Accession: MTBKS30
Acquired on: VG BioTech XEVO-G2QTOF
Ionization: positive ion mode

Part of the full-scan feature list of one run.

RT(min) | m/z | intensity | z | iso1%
4.86 | 955.372 | 4.8e2 | - | -
4.87 | 512.137 | 8.9e2 | - | -
4.87 | 133.101 | 7.9e2 | - | -
4.87 | 481.205 | 5.9e2 | 1 | 22
4.87 | 213.178 | 5.0e2 | - | -
4.87 | 939.416 | 4.2e2 | - | -
4.87 | 136.120 | 7.1e2 | - | -
4.87 | 1068.521 | 5.0e2 | 1 | 91
4.87 | 537.253 | 4.6e2 | - | -
4.87 | 192.146 | 4.0e2 | - | -
4.87 | 441.213 | 8.5e2 | - | -
4.87 | 970.345 | 4.7e2 | - | -
4.87 | 209.156 | 4.4e2 | - | -
4.87 | 971.362 | 4.3e2 | - | -
4.88 | 499.176 | 6.7e2 | - | -
4.88 | 918.435 | 9.8e2 | 1 | 35
4.88 | 955.394 | 7.6e2 | - | -
4.88 | 169.088 | 5.0e2 | - | -
4.89 | 956.389 | 3.8e2 | - | -
4.89 | 249.088 | 3.7e2 | - | -
4.89 | 610.306 | 6.8e2 | 1 | 22
4.89 | 609.301 | 6.1e2 | - | -
4.89 | 231.052 | 4.2e2 | - | -
4.89 | 505.278 | 3.8e2 | - | -
4.89 | 505.287 | 5.7e2 | - | -
4.90 | 451.253 | 4.4e2 | - | -
4.90 | 591.284 | 8.4e2 | - | -
4.91 | 606.270 | 6.7e2 | - | -
4.91 | 469.255 | 4.5e2 | - | -
4.91 | 442.309 | 4.3e2 | - | -
4.91 | 112.018 | 4.2e2 | - | -
4.91 | 173.153 | 3.9e2 | - | -
4.91 | 505.202 | 3.9e2 | 1 | 48
4.91 | 565.213 | 8.2e2 | 1 | 36
4.91 | 425.163 | 5.2e2 | - | -
4.92 | 585.241 | 7.4e2 | - | -
4.92 | 186.957 | 3.8e2 | - | -
4.92 | 469.259 | 5.1e2 | - | -
4.92 | 177.054 | 4.4e2 | - | -
4.92 | 301.179 | 4.3e2 | - | -
4.92 | 449.232 | 3.8e2 | - | -
4.92 | 547.202 | 9.1e2 | 1 | 37
4.93 | 565.208 | 9.2e2 | - | -
4.93 | 549.216 | 7.6e2 | - | -
4.93 | 425.305 | 6.6e2 | - | -
4.93 | 346.250 | 4.0e2 | - | -
4.93 | 567.227 | 6.9e2 | - | -
4.93 | 592.291 | 8.7e2 | - | -
4.93 | 407.288 | 4.1e2 | - | -
4.94 | 425.161 | 4.2e2 | - | -
4.94 | 467.248 | 4.0e2 | - | -
4.94 | 407.296 | 3.9e2 | - | -
4.94 | 609.286 | 3.8e2 | - | -
4.94 | 636.290 | 4.4e2 | - | -
4.94 | 547.194 | 5.0e2 | - | -
4.95 | 606.272 | 6.3e2 | - | -
4.95 | 636.309 | 4.7e2 | - | -
4.95 | 169.976 | 4.7e2 | - | -
4.96 | 607.271 | 6.3e2 | - | -
4.96 | 636.301 | 5.5e2 | 1 | 47
4.96 | 453.268 | 8.7e2 | - | -
4.96 | 460.218 | 4.3e2 | - | -
4.96 | 366.148 | 4.2e2 | - | -
4.96 | 177.055 | 4.5e2 | - | -
4.97 | 608.294 | 6.2e2 | - | -
4.97 | 425.267 | 9.7e2 | - | -
4.97 | 754.322 | 7.2e2 | - | -
4.97 | 552.232 | 4.9e2 | - | -
4.97 | 251.182 | 4.3e2 | - | -
4.97 | 626.280 | 1.1e3 | - | -
4.97 | 794.352 | 4.5e2 | - | -
4.97 | 420.189 | 8.2e2 | - | -
4.97 | 807.427 | 6.3e2 | - | -
4.97 | 267.173 | 5.2e2 | - | -
4.97 | 553.237 | 4.9e2 | - | -
4.97 | 145.049 | 3.9e2 | - | -
4.97 | 460.315 | 5.3e2 | - | -
4.97 | 125.096 | 4.6e2 | - | -
4.97 | 549.216 | 4.4e2 | - | -
4.97 | 881.398 | 4.4e2 | - | -
4.98 | 627.352 | 6.7e2 | - | -
4.98 | 789.414 | 6.2e2 | - | -
4.98 | 737.326 | 5.0e2 | - | -
4.98 | 576.300 | 8.6e2 | 1 | 35
4.98 | 425.274 | 8.6e2 | - | -
4.98 | 1466.708 | 5.7e2 | 1 | 110
4.98 | 425.258 | 4.2e2 | - | -
4.98 | 291.205 | 3.8e2 | - | -
4.98 | 826.425 | 9.7e2 | 1 | 21
4.98 | 812.350 | 6.1e2 | - | -
4.98 | 737.335 | 4.9e2 | - | -
4.98 | 427.315 | 5.6e2 | - | -
4.98 | 646.362 | 5.0e2 | - | -
4.98 | 269.192 | 4.9e2 | - | -
4.98 | 808.428 | 6.8e2 | - | -
4.98 | 109.028 | 5.6e2 | - | -
4.98 | 1466.732 | 5.3e2 | 1 | 119
4.99 | 328.236 | 1.0e3 | - | -
4.99 | 127.039 | 9.7e2 | - | -
4.99 | 608.281 | 7.4e2 | 1 | 50
4.99 | 453.264 | 5.9e2 | - | -
4.99 | 627.293 | 4.8e2 | - | -
4.99 | 882.403 | 3.8e2 | - | -
4.99 | 299.237 | 7.9e2 | - | -
4.99 | 553.244 | 6.8e2 | - | -
4.99 | 437.271 | 6.7e2 | - | -
4.99 | 420.184 | 8.7e2 | - | -
4.99 | 440.191 | 5.1e2 | 1 | 47
4.99 | 576.290 | 5.0e2 | - | -
4.99 | 755.341 | 4.4e2 | - | -
4.99 | 807.418 | 1.0e3 | 1 | 44
4.99 | 536.239 | 8.3e2 | - | -
4.99 | 251.178 | 6.0e2 | - | -
4.99 | 755.316 | 5.7e2 | - | -
4.99 | 789.401 | 7.0e2 | - | -
4.99 | 440.198 | 4.3e2 | - | -
4.99 | 569.240 | 4.0e2 | - | -
5.00 | 537.239 | 5.0e2 | - | -
5.00 | 576.307 | 4.8e2 | - | -
5.00 | 294.635 | 4.8e2 | - | -
5.00 | 533.214 | 4.7e2 | - | -
5.00 | 1466.732 | 4.2e2 | - | -
5.00 | 839.333 | 4.8e2 | - | -
5.00 | 420.180 | 6.0e2 | - | -
5.00 | 576.297 | 5.9e2 | - | -
5.00 | 269.188 | 5.3e2 | - | -
5.00 | 549.217 | 5.2e2 | - | -
5.00 | 881.379 | 4.0e2 | 1 | 59
5.00 | 553.248 | 7.5e2 | - | -
5.00 | 608.292 | 4.2e2 | - | -
5.01 | 626.276 | 6.2e2 | - | -
5.01 | 825.444 | 5.6e2 | - | -
5.01 | 409.280 | 3.8e2 | - | -
5.01 | 721.331 | 6.2e2 | - | -
5.01 | 735.323 | 4.0e2 | - | -
5.01 | 825.416 | 5.4e2 | - | -
5.01 | 405.289 | 4.8e2 | - | -
5.02 | 205.069 | 1.0e3 | - | -
5.02 | 420.185 | 5.1e2 | - | -
5.02 | 607.270 | 4.7e2 | - | -
5.02 | 735.314 | 5.1e2 | - | -
5.02 | 191.144 | 4.1e2 | - | -
5.02 | 567.231 | 9.8e2 | - | -
5.02 | 299.238 | 4.2e2 | - | -
5.02 | 125.098 | 4.2e2 | - | -
5.03 | 535.246 | 7.4e2 | - | -
5.03 | 457.293 | 5.3e2 | - | -
5.03 | 609.283 | 4.6e2 | - | -
5.03 | 509.185 | 4.8e2 | - | -
5.03 | 625.292 | 7.6e2 | - | -
5.03 | 309.217 | 4.1e2 | - | -
5.03 | 1029.498 | 4.1e2 | - | -
5.03 | 1029.482 | 4.0e2 | - | -
5.04 | 609.292 | 8.1e2 | - | -
5.04 | 404.192 | 4.3e2 | - | -
5.04 | 169.976 | 4.4e2 | - | -
5.04 | 424.299 | 3.7e2 | - | -
5.04 | 583.223 | 6.6e2 | 1 | 25
5.04 | 610.290 | 4.5e2 | - | -
5.05 | 590.277 | 6.8e2 | - | -
5.05 | 794.354 | 4.7e2 | - | -
5.05 | 459.312 | 5.8e2 | - | -
5.06 | 453.261 | 5.2e2 | - | -
5.06 | 535.210 | 4.8e2 | - | -
5.06 | 754.316 | 5.8e2 | - | -
5.06 | 592.292 | 1.0e3 | 1 | 38
5.06 | 407.255 | 5.4e2 | - | -
5.06 | 794.342 | 5.3e2 | 1 | 64
5.06 | 552.237 | 5.2e2 | - | -
5.06 | 417.243 | 5.0e2 | 1 | 29
5.06 | 569.245 | 4.9e2 | - | -
5.07 | 177.053 | 7.1e2 | - | -
5.07 | 552.228 | 5.9e2 | - | -
5.07 | 407.261 | 4.9e2 | - | -
5.07 | 435.251 | 6.8e2 | 1 | 38
5.07 | 130.965 | 4.4e2 | - | -
5.07 | 549.219 | 4.3e2 | - | -
5.08 | 407.255 | 4.3e2 | 1 | 35
5.08 | 381.137 | 7.2e2 | - | -
5.09 | 753.341 | 4.2e2 | - | -
5.09 | 534.210 | 5.1e2 | - | -
5.09 | 549.212 | 4.9e2 | - | -
5.09 | 110.020 | 4.8e2 | - | -
5.09 | 553.236 | 4.0e2 | - | -
5.10 | 567.228 | 9.6e2 | - | -
5.10 | 169.977 | 4.9e2 | - | -
5.10 | 435.253 | 3.8e2 | - | -
5.10 | 574.288 | 5.6e2 | - | -
5.11 | 608.278 | 3.9e2 | - | -
5.11 | 423.289 | 4.4e2 | - | -
5.11 | 607.147 | 4.0e2 | - | -
5.12 | 254.155 | 5.4e2 | - | -
5.12 | 549.213 | 4.4e2 | - | -
5.14 | 441.299 | 5.4e2 | - | -
5.14 | 345.303 | 5.0e2 | - | -
5.14 | 237.127 | 4.7e2 | - | -
5.14 | 439.287 | 5.1e2 | - | -
5.15 | 345.298 | 3.9e2 | - | -
5.16 | 177.055 | 6.8e2 | - | -
5.16 | 453.263 | 4.2e2 | - | -
5.16 | 443.278 | 4.5e2 | - | -
5.17 | 267.175 | 5.6e2 | - | -
5.17 | 111.020 | 1.1e3 | - | -
5.17 | 112.017 | 5.7e2 | - | -
5.18 | 573.269 | 7.2e2 | - | -
5.18 | 509.180 | 5.2e2 | - | -
5.18 | 365.142 | 1.1e3 | - | -
5.19 | 567.226 | 5.0e2 | - | -
5.19 | 536.245 | 4.9e2 | 1 | 32
5.19 | 573.260 | 4.6e2 | - | -
5.20 | 536.230 | 4.1e2 | - | -
5.20 | 509.182 | 5.1e2 | - | -
5.20 | 739.347 | 3.8e2 | - | -
5.22 | 208.118 | 5.7e2 | 2 | 28
5.22 | 463.187 | 4.1e2 | - | -
5.23 | 463.193 | 4.7e2 | - | -
5.23 | 173.095 | 4.0e2 | - | -
5.23 | 593.290 | 9.6e2 | - | -
5.23 | 322.599 | 4.4e2 | - | -
5.23 | 425.197 | 6.5e2 | - | -
5.24 | 1210.526 | 6.5e2 | 1 | 74
5.24 | 646.249 | 5.4e2 | - | -
5.24 | 272.640 | 3.9e2 | - | -
5.24 | 284.173 | 4.9e2 | - | -
5.24 | 1214.529 | 4.3e2 | - | -
5.24 | 1213.054 | 1.1e3 | 1 | 120
5.24 | 1033.538 | 7.2e2 | 1 | 41
5.24 | 911.930 | 5.6e2 | 1 | 80
5.24 | 1130.575 | 4.7e2 | - | -
5.24 | 269.121 | 4.6e2 | - | -
5.24 | 593.300 | 4.3e2 | - | -
5.24 | 469.259 | 5.5e2 | - | -
5.24 | 226.127 | 3.9e2 | - | -
5.24 | 912.449 | 3.8e2 | - | -
5.25 | 549.221 | 4.9e2 | - | -
5.25 | 277.632 | 1.1e3 | - | -
5.25 | 912.433 | 7.2e2 | - | -
5.25 | 646.237 | 4.8e2 | - | -
5.25 | 265.157 | 9.8e2 | - | -
5.25 | 1112.547 | 6.3e2 | - | -
5.25 | 295.642 | 6.0e2 | 2 | 39
5.25 | 584.356 | 5.6e2 | - | -
5.25 | 255.638 | 3.7e2 | - | -
5.25 | 1211.522 | 3.8e2 | - | -
5.25 | 572.271 | 8.8e2 | - | -
5.25 | 549.210 | 4.4e2 | - | -
5.26 | 405.187 | 4.7e2 | - | -
5.27 | 585.242 | 9.9e2 | - | -
5.27 | 611.307 | 5.3e2 | - | -
5.27 | 265.158 | 6.3e2 | - | -
5.27 | 453.262 | 3.7e2 | 1 | 32
5.27 | 169.978 | 4.5e2 | - | -
5.27 | 549.218 | 4.8e2 | - | -
5.28 | 509.180 | 5.0e2 | - | -
5.28 | 158.003 | 6.3e2 | - | -
5.28 | 776.343 | 8.4e2 | - | -
5.28 | 797.354 | 4.5e2 | - | -
5.28 | 424.193 | 4.8e2 | - | -
5.29 | 125.093 | 5.8e2 | - | -
5.29 | 592.290 | 7.7e2 | - | -
5.29 | 370.662 | 8.9e2 | - | -
5.29 | 469.254 | 3.8e2 | - | -
5.30 | 796.373 | 4.7e2 | - | -
5.30 | 591.297 | 5.8e2 | - | -
5.30 | 797.357 | 4.2e2 | - | -
5.31 | 569.229 | 3.8e2 | - | -
5.31 | 591.286 | 6.4e2 | - | -
5.32 | 185.082 | 4.6e2 | - | -
5.32 | 531.211 | 4.6e2 | - | -
5.32 | 531.204 | 5.9e2 | - | -
5.32 | 469.260 | 5.5e2 | - | -
5.33 | 381.136 | 8.8e2 | - | -
5.33 | 487.266 | 4.9e2 | - | -
5.33 | 485.258 | 5.1e2 | - | -
5.33 | 549.215 | 8.5e2 | - | -
5.33 | 568.237 | 7.9e2 | - | -
5.33 | 265.158 | 5.9e2 | - | -
5.34 | 569.241 | 4.8e2 | - | -
5.34 | 415.226 | 4.2e2 | - | -
5.34 | 551.232 | 1.1e3 | - | -
5.34 | 342.158 | 4.7e2 | - | -
5.34 | 451.246 | 9.7e2 | - | -
5.34 | 740.333 | 5.4e2 | - | -
5.35 | 547.196 | 7.0e2 | 1 | 24
5.35 | 569.231 | 6.4e2 | - | -
5.35 | 365.141 | 4.0e2 | - | -
5.35 | 740.322 | 6.7e2 | - | -
5.35 | 267.175 | 6.1e2 | - | -
5.35 | 552.256 | 5.8e2 | - | -
5.35 | 397.133 | 4.6e2 | - | -
5.36 | 565.214 | 7.7e2 | - | -
5.36 | 483.309 | 5.9e2 | - | -
5.36 | 553.246 | 5.4e2 | - | -
5.36 | 423.287 | 8.1e2 | 1 | 35
5.36 | 453.258 | 7.2e2 | - | -
5.36 | 405.282 | 6.9e2 | - | -
5.36 | 720.324 | 1.1e3 | - | -
5.36 | 608.276 | 5.7e2 | - | -
5.36 | 351.159 | 4.2e2 | 1 | 24
5.36 | 283.171 | 5.6e2 | - | -
5.37 | 608.300 | 7.3e2 | - | -
5.37 | 285.180 | 3.9e2 | - | -
5.37 | 552.246 | 1.1e3 | - | -
5.37 | 435.255 | 8.3e2 | 1 | 29
5.37 | 576.298 | 5.1e2 | - | -
5.37 | 342.232 | 4.2e2 | - | -
5.37 | 567.233 | 6.3e2 | - | -
5.37 | 585.238 | 6.2e2 | - | -
5.37 | 533.227 | 1.0e3 | 1 | 25
5.37 | 187.096 | 6.4e2 | - | -
5.38 | 547.203 | 6.9e2 | - | -
5.38 | 553.238 | 6.1e2 | - | -
5.38 | 721.322 | 4.8e2 | - | -
5.38 | 342.657 | 5.2e2 | - | -
5.38 | 590.270 | 6.7e2 | 1 | 46
5.38 | 285.186 | 5.7e2 | - | -
5.38 | 151.075 | 5.2e2 | - | -
5.38 | 590.293 | 4.4e2 | - | -
5.38 | 443.280 | 7.0e2 | - | -
5.38 | 553.249 | 5.1e2 | - | -
5.39 | 489.285 | 1.1e3 | - | -
5.39 | 267.176 | 4.7e2 | - | -
5.39 | 576.296 | 6.9e2 | - | -
5.39 | 569.241 | 6.3e2 | - | -
5.39 | 442.263 | 5.4e2 | - | -
5.40 | 805.347 | 5.1e2 | - | -
5.40 | 442.269 | 5.3e2 | - | -
5.40 | 128.951 | 3.9e2 | - | -
5.40 | 689.355 | 5.5e2 | - | -
5.40 | 591.284 | 5.4e2 | - | -
5.41 | 583.213 | 7.0e2 | - | -
5.41 | 463.193 | 4.8e2 | - | -
5.41 | 170.087 | 4.7e2 | - | -
5.41 | 443.308 | 8.1e2 | - | -
5.41 | 689.366 | 5.2e2 | - | -
5.41 | 459.313 | 4.1e2 | - | -
5.41 | 619.280 | 4.0e2 | - | -
5.41 | 576.304 | 7.4e2 | - | -
5.41 | 709.298 | 5.8e2 | - | -
5.42 | 709.374 | 7.3e2 | 1 | 27
5.42 | 547.260 | 7.0e2 | - | -
5.42 | 719.339 | 4.9e2 | - | -
5.42 | 558.289 | 1.0e3 | 1 | 38
5.42 | 689.355 | 7.5e2 | - | -
5.42 | 177.053 | 4.4e2 | - | -
5.42 | 231.050 | 3.9e2 | - | -
5.42 | 785.433 | 5.5e2 | - | -
5.42 | 709.310 | 5.2e2 | - | -
5.42 | 805.344 | 1.1e3 | - | -
5.42 | 255.208 | 7.1e2 | - | -
5.42 | 552.253 | 3.7e2 | - | -
5.43 | 769.394 | 9.1e2 | - | -
5.43 | 740.330 | 5.2e2 | - | -
5.43 | 533.230 | 5.0e2 | - | -
5.43 | 501.321 | 1.2e3 | - | -
5.43 | 547.253 | 7.9e2 | - | -
5.43 | 739.356 | 4.9e2 | - | -
5.43 | 187.059 | 4.4e2 | - | -
5.43 | 784.397 | 8.0e2 | - | -
5.43 | 709.385 | 4.5e2 | - | -
5.43 | 611.297 | 4.3e2 | 1 | 30
5.43 | 806.350 | 4.1e2 | - | -
5.43 | 459.308 | 3.8e2 | - | -
5.44 | 422.199 | 1.0e3 | - | -
5.44 | 255.213 | 6.3e2 | - | -
5.44 | 158.003 | 5.6e2 | - | -
5.44 | 110.021 | 4.8e2 | - | -
5.44 | 127.039 | 6.1e2 | - | -
5.45 | 205.071 | 4.7e2 | - | -
5.45 | 171.101 | 4.0e2 | - | -
5.45 | 483.312 | 1.0e3 | 1 | 35
5.45 | 486.251 | 3.8e2 | - | -
5.45 | 467.270 | 5.7e2 | - | -
5.45 | 487.195 | 7.2e2 | 1 | 36
5.45 | 283.204 | 9.2e2 | - | -
5.45 | 784.403 | 5.2e2 | - | -
5.45 | 137.132 | 3.8e2 | - | -
5.46 | 494.294 | 3.9e2 | - | -
5.46 | 405.273 | 9.9e2 | - | -
5.46 | 569.252 | 4.4e2 | - | -
5.46 | 177.055 | 5.0e2 | - | -
5.46 | 569.236 | 5.0e2 | - | -
5.46 | 471.280 | 4.7e2 | - | -
5.46 | 454.267 | 8.2e2 | - | -
5.46 | 267.170 | 6.8e2 | - | -
5.46 | 366.147 | 4.1e2 | - | -
5.47 | 405.280 | 7.7e2 | - | -
5.47 | 738.327 | 7.2e2 | - | -
5.47 | 442.305 | 1.0e3 | - | -
5.47 | 424.290 | 4.9e2 | - | -
5.47 | 425.298 | 4.0e2 | - | -
5.47 | 548.213 | 7.4e2 | - | -
5.47 | 471.274 | 9.3e2 | - | -
5.47 | 187.096 | 4.7e2 | - | -
5.48 | 239.180 | 8.6e2 | - | -
5.48 | 285.186 | 6.9e2 | - | -
5.48 | 311.201 | 1.1e3 | - | -
5.48 | 267.174 | 7.7e2 | - | -
5.48 | 425.306 | 6.1e2 | - | -
5.48 | 443.321 | 5.9e2 | - | -
